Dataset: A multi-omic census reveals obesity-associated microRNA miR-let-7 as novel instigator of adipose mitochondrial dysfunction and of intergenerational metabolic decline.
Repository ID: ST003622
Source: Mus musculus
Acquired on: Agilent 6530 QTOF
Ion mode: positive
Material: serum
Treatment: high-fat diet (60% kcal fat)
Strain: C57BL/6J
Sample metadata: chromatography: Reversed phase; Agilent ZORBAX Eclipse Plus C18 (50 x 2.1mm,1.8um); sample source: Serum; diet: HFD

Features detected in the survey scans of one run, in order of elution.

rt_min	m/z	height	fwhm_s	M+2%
1.80	353.090	1.6e3	3	-
1.80	133.927	8.8e2	7	-
1.80	536.276	8.2e2	2	-
1.80	466.040	8.2e2	3	-
1.80	324.994	7.6e2	2	-
1.80	322.107	3.6e3	3	-
1.80	288.077	2.7e3	3	-
1.80	304.048	2.6e3	3	-
1.80	289.972	2.2e3	5	-
1.80	326.030	1.7e3	3	-
1.80	414.096	1.4e3	3	-
1.80	302.046	1.0e3	3	-
1.80	428.080	9.8e2	3	-
1.80	55.019	9.7e2	4	-
1.80	408.007	9.0e2	3	-
1.80	457.124	8.8e2	3	-
1.80	406.099	8.4e2	3	-
1.80	198.089	8.2e2	2	-
1.80	444.056	7.0e2	2	-
1.81	174.124	2.7e3	4	-
1.81	259.030	2.0e3	4	-
1.81	156.982	1.8e3	6	-
1.81	73.029	1.7e3	3	-
1.81	212.982	1.1e3	4	-
1.81	184.982	1.0e3	12	-
1.81	379.045	3.6e3	4	-
1.81	255.002	2.8e3	5	-
1.81	289.975	2.1e3	3	-
1.81	393.034	1.9e3	3	-
1.81	344.127	1.8e3	3	-
1.81	211.985	1.2e3	4	-
1.81	312.959	1.0e3	4	-
1.81	257.006	8.1e2	5	-
1.82	353.018	2.0e3	5	-
1.82	303.008	1.7e3	5	-
1.82	175.114	1.6e3	2	-
1.82	441.080	1.3e3	4	-
1.82	159.024	8.4e2	2	-
1.82	436.998	7.1e2	3	-
1.83	198.006	2.3e3	6	-
1.83	296.989	1.1e3	4	-
1.83	290.979	9.2e2	3	-
1.83	218.962	8.3e2	1	-
1.83	111.015	7.7e2	4	-
1.83	401.023	7.4e2	4	-
1.83	419.316	8.6e2	15	-
1.84	230.024	2.3e3	4	-
1.84	90.505	1.6e3	3	-
1.84	241.155	1.5e3	4	-
1.84	99.507	7.5e2	5	-
1.84	188.998	2.6e3	3	-
1.84	245.162	2.2e3	3	-
1.84	322.117	1.5e3	3	-
1.84	230.981	9.3e2	8	-
1.84	323.051	6.7e2	3	-
1.85	179.990	8.8e2	3	-
1.85	169.058	2.8e3	3	-
1.85	125.985	1.9e3	3	-
1.85	348.141	1.6e3	3	-
1.85	129.067	1.3e3	3	-
1.85	238.983	9.6e2	3	-
1.85	456.230	8.1e2	3	-
1.85	130.527	7.4e2	3	-
1.86	147.076	3.9e3	4	-
1.86	316.136	3.7e3	4	-
1.86	158.003	3.4e3	3	-
1.86	154.049	3.0e3	3	-
1.86	361.136	2.0e3	4	-
1.86	102.014	1.8e3	3	-
1.86	130.008	1.2e3	3	-
1.86	230.152	1.0e3	6	-
1.86	195.994	8.7e2	4	-
1.86	292.113	7.3e2	2	-
1.86	110.008	7.1e2	2	-
1.86	90.055	2.5e3	3	-
1.86	81.521	1.8e3	7	-
1.86	263.074	1.3e3	7	-
1.86	186.077	9.5e2	8	-
1.86	191.123	6.8e2	2	-
1.87	277.145	9.3e2	4	-
1.88	290.086	2.2e3	4	-
1.88	188.049	9.1e2	5	-
1.88	210.111	8.2e2	3	-
1.88	122.964	7.8e2	5	-
1.88	184.986	7.4e2	5	-
1.88	441.297	7.8e2	4	-
1.89	105.055	3.4e3	3	-
1.89	131.930	1.9e3	8	-
1.89	85.028	7.1e2	5	-
1.89	269.032	1.6e3	3	-
1.89	241.155	1.6e3	2	-
1.89	285.002	1.6e3	4	-
1.89	174.955	1.4e3	8	-
1.89	231.074	1.3e3	3	-
1.89	293.050	1.1e3	4	-
1.89	119.089	9.9e2	5	-
1.89	309.077	7.5e2	5	-
1.89	381.065	7.5e2	2	-
1.90	262.016	3.3e3	3	-
1.90	113.964	2.8e3	4	-
